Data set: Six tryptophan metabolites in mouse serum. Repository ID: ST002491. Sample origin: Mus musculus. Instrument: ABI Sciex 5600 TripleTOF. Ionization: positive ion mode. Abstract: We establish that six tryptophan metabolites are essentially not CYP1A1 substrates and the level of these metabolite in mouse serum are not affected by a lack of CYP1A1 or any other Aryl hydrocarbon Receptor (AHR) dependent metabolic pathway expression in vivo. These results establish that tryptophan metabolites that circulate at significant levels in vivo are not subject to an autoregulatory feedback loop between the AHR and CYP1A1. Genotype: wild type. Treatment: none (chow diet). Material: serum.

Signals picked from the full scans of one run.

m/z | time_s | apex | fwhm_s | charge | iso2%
928.730 | 1008 | 6.6e2 | 28 | - | -
880.574 | 1008 | 6.3e2 | 21 | - | -
722.553 | 1010 | 1.9e3 | 41 | - | -
907.568 | 1010 | 1.3e3 | 21 | - | -
802.612 | 1010 | 1.1e3 | 16 | - | -
839.563 | 1010 | 7.4e2 | 28 | - | -
661.441 | 1010 | 7.4e2 | 31 | - | -
690.467 | 1010 | 6.8e2 | 18 | - | -
941.701 | 1010 | 5.4e2 | 31 | - | -
823.605 | 1010 | 4.9e2 | 31 | - | -
776.562 | 1013 | 1.7e3 | 39 | - | -
825.577 | 1013 | 9.4e2 | 41 | - | -
816.539 | 1013 | 5.8e2 | 31 | - | -
432.246 | 1015 | 1.0e3 | 16 | - | -
526.431 | 1015 | 8.5e2 | 16 | - | -
68.011 | 1015 | 7.2e2 | 78 | - | -
676.452 | 1018 | 1.9e3 | 13 | - | -
561.374 | 1018 | 1.7e3 | 16 | - | -
674.435 | 1018 | 1.2e3 | 26 | - | -
698.431 | 1018 | 6.0e2 | 23 | - | -
873.565 | 1021 | 1.0e3 | 26 | - | -
385.345 | 1021 | 8.9e2 | 23 | - | -
256.263 | 1023 | 2.1e3 | 10 | - | -
905.554 | 1023 | 8.8e2 | 21 | - | -
880.552 | 1023 | 7.8e2 | 18 | - | -
870.546 | 1026 | 1.9e3 | 49 | - | -
793.556 | 1026 | 1.4e3 | 18 | - | -
761.585 | 1026 | 1.3e3 | 36 | - | -
755.594 | 1026 | 1.3e3 | 31 | - | -
718.490 | 1026 | 9.8e2 | 13 | - | -
915.969 | 1026 | 8.4e2 | 16 | - | -
675.449 | 1026 | 7.9e2 | 39 | - | -
751.495 | 1026 | 4.6e2 | 18 | - | -
776.578 | 1028 | 2.2e3 | 21 | - | -
373.211 | 1028 | 2.1e3 | 10 | - | -
838.549 | 1028 | 1.9e3 | 47 | - | -
840.950 | 1028 | 1.8e3 | 18 | 1 | -
849.564 | 1028 | 1.7e3 | 16 | - | -
850.581 | 1028 | 1.6e3 | 47 | - | -
815.557 | 1028 | 1.4e3 | 10 | - | -
789.606 | 1028 | 1.4e3 | 26 | - | -
817.579 | 1028 | 1.4e3 | 21 | - | -
399.307 | 1028 | 1.2e3 | 36 | - | -
685.436 | 1028 | 1.1e3 | 34 | - | -
744.482 | 1028 | 1.0e3 | 41 | - | -
453.334 | 1028 | 9.2e2 | 10 | - | -
338.339 | 1028 | 8.6e2 | 21 | - | -
904.557 | 1028 | 8.6e2 | 26 | - | -
800.519 | 1028 | 6.6e2 | 21 | - | -
773.548 | 1031 | 2.0e3 | 41 | - | -
836.597 | 1031 | 1.9e3 | 36 | - | -
878.459 | 1031 | 1.7e3 | 16 | - | -
893.595 | 1031 | 1.4e3 | 16 | - | -
839.627 | 1031 | 1.3e3 | 34 | - | -
822.600 | 1031 | 1.2e3 | 70 | - | -
690.440 | 1031 | 1.0e3 | 21 | - | -
483.367 | 1031 | 8.9e2 | 26 | - | -
927.721 | 1031 | 5.5e2 | 65 | - | -
788.537 | 1033 | 2.0e3 | 31 | - | -
871.552 | 1033 | 1.9e3 | 26 | - | -
838.154 | 1033 | 1.9e3 | 21 | - | -
874.585 | 1033 | 1.4e3 | 23 | - | -
754.135 | 1033 | 1.3e3 | 26 | - | -
845.538 | 1033 | 1.3e3 | 52 | - | -
803.630 | 1033 | 9.1e2 | 16 | - | -
467.372 | 1033 | 7.4e2 | 44 | - | -
551.502 | 1033 | 6.7e2 | 52 | - | -
401.339 | 1036 | 2.0e3 | 16 | - | -
469.363 | 1036 | 2.0e3 | 23 | 1 | -
823.564 | 1036 | 1.8e3 | 23 | - | -
700.569 | 1036 | 1.5e3 | 23 | - | -
796.537 | 1036 | 1.1e3 | 23 | - | -
890.571 | 1036 | 1.1e3 | 26 | - | -
928.546 | 1036 | 1.1e3 | 34 | - | -
708.507 | 1036 | 1.1e3 | 18 | - | -
827.590 | 1036 | 1.0e3 | 21 | - | -
381.348 | 1036 | 6.8e2 | 21 | - | -
374.932 | 1039 | 1.8e3 | 44 | - | -
728.521 | 1039 | 1.5e3 | 31 | - | -
882.564 | 1039 | 1.4e3 | 21 | - | -
762.505 | 1039 | 1.1e3 | 54 | - | -
801.616 | 1039 | 9.8e2 | 41 | - | -
730.589 | 1039 | 9.3e2 | 26 | - | -
676.453 | 1039 | 8.8e2 | 21 | - | -
803.998 | 1041 | 2.2e3 | 26 | - | -
816.568 | 1041 | 2.2e3 | 65 | - | -
342.277 | 1044 | 1.8e3 | 36 | 2 | -
849.581 | 1044 | 1.5e3 | 13 | - | -
664.448 | 1044 | 1.4e3 | 26 | - | -
896.541 | 1044 | 1.3e3 | 18 | - | -
722.557 | 1044 | 1.3e3 | 23 | - | -
309.130 | 1044 | 1.1e3 | 47 | - | -
842.579 | 1044 | 1.1e3 | 31 | - | -
553.253 | 1046 | 2.1e3 | 13 | - | -
431.747 | 1046 | 1.6e3 | 18 | - | -
930.565 | 1046 | 1.5e3 | 23 | - | -
839.214 | 1046 | 1.2e3 | 26 | 3 | -
397.752 | 1046 | 9.8e2 | 70 | - | -
319.163 | 1046 | 9.4e2 | 16 | - | -
397.179 | 1046 | 8.0e2 | 18 | - | -
426.999 | 1046 | 7.8e2 | 34 | - | -
869.524 | 1046 | 7.0e2 | 23 | - | -
68.011 | 1046 | 6.1e2 | 13 | - | -
446.369 | 1049 | 1.8e3 | 21 | - | -
806.344 | 1049 | 1.4e3 | 21 | - | -
688.448 | 1049 | 1.2e3 | 18 | - | -
124.964 | 1049 | 1.0e3 | 117 | - | -
812.570 | 1049 | 1.0e3 | 26 | - | -
810.510 | 1049 | 8.8e2 | 23 | - | -
441.208 | 1049 | 7.1e2 | 36 | - | -
816.578 | 1052 | 2.0e3 | 26 | - | -
898.591 | 1052 | 1.8e3 | 18 | - | -
809.527 | 1052 | 1.8e3 | 26 | - | -
734.485 | 1052 | 1.6e3 | 13 | - | -
907.571 | 1052 | 1.6e3 | 34 | - | -
824.541 | 1052 | 1.5e3 | 21 | - | -
754.152 | 1052 | 1.4e3 | 36 | - | -
702.479 | 1052 | 1.2e3 | 16 | - | -
772.540 | 1052 | 1.0e3 | 23 | - | -
813.620 | 1054 | 1.6e3 | 16 | - | -
824.581 | 1054 | 1.4e3 | 31 | - | -
763.507 | 1054 | 1.1e3 | 28 | - | -
823.544 | 1057 | 1.5e3 | 16 | - | -
946.607 | 1057 | 1.0e3 | 13 | - | -
874.578 | 1059 | 1.8e3 | 39 | - | -
827.543 | 1059 | 1.1e3 | 18 | - | -
930.470 | 1059 | 8.0e2 | 21 | - | -
786.515 | 1062 | 1.5e3 | 16 | - | -
810.023 | 1062 | 1.3e3 | 16 | - | -
866.590 | 1062 | 1.2e3 | 26 | - | -
798.559 | 1065 | 2.0e3 | 78 | - | -
858.586 | 1065 | 1.8e3 | 34 | - | -
635.411 | 1065 | 5.3e2 | 18 | - | -
845.531 | 1067 | 1.8e3 | 23 | - | -
385.172 | 1067 | 1.3e3 | 23 | - | -
397.185 | 1067 | 5.6e2 | 16 | - | -
875.578 | 1070 | 1.6e3 | 21 | - | -
429.323 | 1070 | 1.1e3 | 18 | - | -
432.745 | 1072 | 1.9e3 | 10 | - | -
509.387 | 1072 | 8.3e2 | 23 | - | -
929.471 | 1075 | 1.7e3 | 57 | - | -
893.592 | 1075 | 1.2e3 | 13 | - | -
423.765 | 1075 | 1.0e3 | 13 | - | -
819.589 | 1078 | 2.3e3 | 13 | - | -
397.752 | 1078 | 1.1e3 | 16 | - | -
872.561 | 1080 | 2.2e3 | 47 | - | -
663.444 | 1080 | 1.4e3 | 18 | - | -
728.636 | 1080 | 1.4e3 | 23 | - | -
823.564 | 1080 | 1.3e3 | 18 | - | -
675.444 | 1080 | 1.1e3 | 31 | - | -
886.524 | 1080 | 1.0e3 | 31 | - | -
68.011 | 1080 | 6.9e2 | 44 | - | -
760.569 | 1083 | 2.2e3 | 70 | - | -
520.337 | 1083 | 2.2e3 | 41 | - | -
341.161 | 1083 | 2.2e3 | 13 | - | -
772.534 | 1083 | 2.1e3 | 16 | - | -
211.168 | 1083 | 2.0e3 | 10 | - | -
823.029 | 1083 | 2.0e3 | 18 | - | -
824.569 | 1083 | 1.6e3 | 41 | - | -
929.481 | 1085 | 2.0e3 | 23 | - | -
394.331 | 1085 | 1.9e3 | 10 | - | -
179.144 | 1085 | 1.9e3 | 10 | - | -
815.031 | 1085 | 1.5e3 | 23 | - | -
175.147 | 1085 | 1.4e3 | 10 | - | -
496.337 | 1085 | 1.3e3 | 18 | - | -
183.137 | 1085 | 9.9e2 | 13 | - | -
207.174 | 1085 | 9.5e2 | 10 | - | -
250.178 | 1085 | 8.1e2 | 21 | - | -
892.867 | 1088 | 2.2e3 | 70 | - | -
841.557 | 1088 | 1.8e3 | 21 | - | -
437.092 | 1088 | 1.7e3 | 13 | - | -
479.338 | 1088 | 1.6e3 | 21 | - | -
768.550 | 1090 | 2.2e3 | 18 | - | -
789.528 | 1090 | 1.8e3 | 34 | - | -
391.285 | 1090 | 1.2e3 | 57 | - | -
817.049 | 1093 | 2.1e3 | 10 | - | -
857.577 | 1096 | 2.0e3 | 16 | - | -
501.374 | 1096 | 2.0e3 | 26 | - | -
817.537 | 1096 | 1.5e3 | 23 | - | -
496.420 | 1096 | 1.5e3 | 21 | - | -
706.460 | 1096 | 1.4e3 | 10 | - | -
797.552 | 1096 | 1.3e3 | 21 | - | -
431.247 | 1098 | 1.5e3 | 36 | - | -
452.394 | 1098 | 1.1e3 | 18 | - | -
83.996 | 1098 | 9.5e2 | 186 | - | -
838.553 | 1101 | 2.1e3 | 8 | - | -
413.320 | 1101 | 1.8e3 | 21 | - | -
910.485 | 1101 | 1.8e3 | 13 | - | -
443.336 | 1101 | 1.4e3 | 23 | - | -
497.343 | 1101 | 1.2e3 | 10 | - | -
705.553 | 1103 | 1.7e3 | 28 | - | -
703.575 | 1103 | 1.6e3 | 13 | - | -
822.564 | 1103 | 1.5e3 | 39 | - | -
551.498 | 1103 | 1.4e3 | 21 | - | -
878.569 | 1106 | 1.5e3 | 21 | - | -
423.762 | 1109 | 2.2e3 | 10 | - | -
397.181 | 1109 | 2.0e3 | 16 | - | -
503.328 | 1109 | 1.9e3 | 34 | - | -
775.559 | 1109 | 1.3e3 | 31 | - | -
122.096 | 1109 | 8.4e2 | 60 | - | -
124.086 | 1109 | 5.9e2 | 41 | - | -
444.753 | 1111 | 1.5e3 | 28 | - | -
385.167 | 1114 | 2.3e3 | 62 | 1 | 75
845.533 | 1114 | 1.7e3 | 26 | - | -
837.024 | 1114 | 1.5e3 | 23 | - | -
836.901 | 1114 | 9.7e2 | 23 | - | -
143.957 | 1114 | 7.1e2 | 23 | - | -
858.595 | 1116 | 1.8e3 | 13 | - | -
868.527 | 1116 | 1.2e3 | 34 | - | -
869.520 | 1116 | 7.5e2 | 23 | - | -
874.571 | 1119 | 2.1e3 | 34 | - | -
789.540 | 1122 | 1.9e3 | 52 | - | -
826.537 | 1122 | 1.9e3 | 34 | - | -
798.563 | 1122 | 1.9e3 | 16 | - | -
824.028 | 1122 | 1.9e3 | 39 | 2 | -
884.493 | 1122 | 1.9e3 | 16 | 1 | -
826.601 | 1122 | 1.7e3 | 21 | - | -
418.748 | 1122 | 1.6e3 | 36 | - | -
420.251 | 1122 | 1.4e3 | 41 | - | -
857.591 | 1122 | 1.3e3 | 18 | - | -
433.747 | 1122 | 1.2e3 | 21 | - | -
842.563 | 1122 | 9.0e2 | 31 | - | -
804.609 | 1124 | 1.9e3 | 13 | - | -
772.550 | 1124 | 1.6e3 | 21 | - | -
479.331 | 1124 | 1.4e3 | 41 | - | -
594.485 | 1124 | 1.1e3 | 18 | - | -
849.568 | 1127 | 2.1e3 | 23 | - | -
796.569 | 1127 | 1.5e3 | 26 | - | -
795.563 | 1129 | 1.6e3 | 31 | - | -
479.336 | 1129 | 1.6e3 | 23 | - | -
728.519 | 1129 | 1.2e3 | 28 | - | -
755.543 | 1129 | 9.4e2 | 18 | - | -
742.569 | 1129 | 9.4e2 | 23 | - | -
857.578 | 1132 | 2.3e3 | 26 | - | -
844.526 | 1132 | 2.0e3 | 21 | - | -
820.530 | 1132 | 1.6e3 | 41 | - | -
819.062 | 1132 | 1.2e3 | 26 | - | -
504.344 | 1132 | 1.1e3 | 18 | - | -
469.356 | 1132 | 9.1e2 | 31 | - | -
811.545 | 1132 | 6.7e2 | 26 | - | -
420.745 | 1134 | 2.0e3 | 31 | - | -
848.552 | 1134 | 8.6e2 | 18 | - | -
353.245 | 1134 | 6.4e2 | 34 | - | -
805.605 | 1137 | 1.8e3 | 28 | - | -
866.587 | 1137 | 1.7e3 | 31 | - | -
309.131 | 1137 | 1.5e3 | 28 | - | -
872.536 | 1137 | 1.4e3 | 23 | - | -
397.383 | 1137 | 1.3e3 | 26 | - | -
834.032 | 1137 | 1.2e3 | 18 | - | -
806.008 | 1137 | 8.0e2 | 31 | - | -
823.569 | 1140 | 1.8e3 | 28 | 1 | -
814.041 | 1140 | 1.5e3 | 31 | - | -
419.249 | 1140 | 1.4e3 | 23 | - | -
786.502 | 1140 | 1.4e3 | 26 | - | -
371.255 | 1140 | 1.2e3 | 54 | - | -
811.041 | 1140 | 1.0e3 | 21 | - | -
733.598 | 1140 | 6.0e2 | 16 | - | -
760.575 | 1142 | 1.9e3 | 28 | - | -
826.044 | 1142 | 1.6e3 | 13 | - | -
743.578 | 1142 | 1.1e3 | 16 | - | -
403.276 | 1142 | 8.9e2 | 18 | - | -
817.830 | 1142 | 8.4e2 | 21 | - | -
389.266 | 1145 | 1.7e3 | 31 | - | -
847.542 | 1145 | 1.5e3 | 26 | - | -
788.542 | 1145 | 1.5e3 | 26 | - | -
520.342 | 1145 | 1.5e3 | 23 | - | -
435.772 | 1145 | 1.3e3 | 18 | - | -
905.483 | 1147 | 1.3e3 | 21 | - | -
904.476 | 1147 | 1.2e3 | 16 | - | -
836.034 | 1147 | 1.1e3 | 21 | - | -
430.248 | 1147 | 9.1e2 | 28 | - | -
356.290 | 1147 | 9.1e2 | 18 | - | -
439.246 | 1147 | 5.6e2 | 10 | - | -
621.303 | 1150 | 1.6e3 | 18 | 1 | -
794.576 | 1150 | 1.5e3 | 13 | - | -
469.366 | 1150 | 9.8e2 | 16 | - | -
342.279 | 1150 | 7.5e2 | 10 | - | -
397.186 | 1150 | 7.2e2 | 13 | - | -
398.386 | 1150 | 5.7e2 | 13 | - | -
930.481 | 1153 | 1.4e3 | 18 | - | -
787.611 | 1153 | 9.7e2 | 34 | - | -
343.285 | 1153 | 8.6e2 | 21 | - | -
289.251 | 1153 | 4.2e2 | 8 | - | -
60.044 | 1158 | 3.1e2 | 26 | - | -
184.885 | 1160 | 1.5e2 | 23 | - | -
158.004 | 1160 | 1.3e2 | 10 | - | -
378.185 | 1163 | 1.9e2 | 16 | - | -
301.141 | 1163 | 1.4e2 | 8 | - | -
119.087 | 1163 | 1.1e2 | 8 | - | -
135.925 | 1163 | 8.5e1 | 16 | - | -
331.885 | 1168 | 2.7e2 | 18 | - | -
430.743 | 1168 | 1.4e2 | 21 | - | -
226.910 | 1168 | 8.5e1 | 13 | - | -
212.881 | 1171 | 6.7e2 | 16 | - | -
370.836 | 1171 | 6.7e2 | 23 | 1 | 14
213.887 | 1171 | 4.4e2 | 28 | - | -
253.908 | 1171 | 3.3e2 | 26 | - | -
353.833 | 1171 | 3.0e2 | 18 | - | -
290.858 | 1171 | 2.3e2 | 21 | - | -
429.735 | 1171 | 2.0e2 | 16 | - | -
313.812 | 1171 | 1.9e2 | 13 | - | -
125.963 | 1171 | 1.3e2 | 21 | - | -
425.763 | 1171 | 1.3e2 | 8 | - | -
214.890 | 1171 | 1.3e2 | 18 | - | -
286.882 | 1171 | 1.2e2 | 13 | - | -
254.910 | 1171 | 1.1e2 | 16 | - | -
196.885 | 1171 | 1.0e2 | 10 | - | -
210.887 | 1171 | 9.6e1 | 16 | - | -
360.807 | 1173 | 2.2e2 | 13 | - | -
368.840 | 1173 | 1.4e2 | 26 | - | -
260.886 | 1173 | 1.3e2 | 18 | - | -
402.809 | 1173 | 1.2e2 | 21 | - | -
245.855 | 1173 | 1.1e2 | 13 | - | -
245.078 | 1173 | 7.5e1 | 13 | - | -
239.890 | 1176 | 1.4e2 | 16 | - | -
285.822 | 1176 | 1.3e2 | 16 | - | -
99.935 | 1176 | 8.8e1 | 16 | - | -
149.955 | 1179 | 3.2e2 | 18 | - | -
329.808 | 1179 | 2.3e2 | 23 | - | -
356.278 | 1179 | 1.3e2 | 18 | - | -
252.829 | 1179 | 1.2e2 | 18 | - | -
494.811 | 1181 | 6.5e2 | 26 | - | -
284.833 | 1181 | 2.2e2 | 10 | - | -
103.956 | 1181 | 1.4e2 | 21 | - | -
281.832 | 1181 | 1.3e2 | 18 | - | -
263.862 | 1184 | 3.1e2 | 16 | - | -
341.092 | 1184 | 1.3e2 | 34 | - | -
150.929 | 1184 | 1.1e2 | 26 | - | -
187.909 | 1184 | 1.0e2 | 13 | - | -
184.961 | 1184 | 8.6e1 | 16 | - | -
298.824 | 1186 | 2.2e2 | 21 | - | -
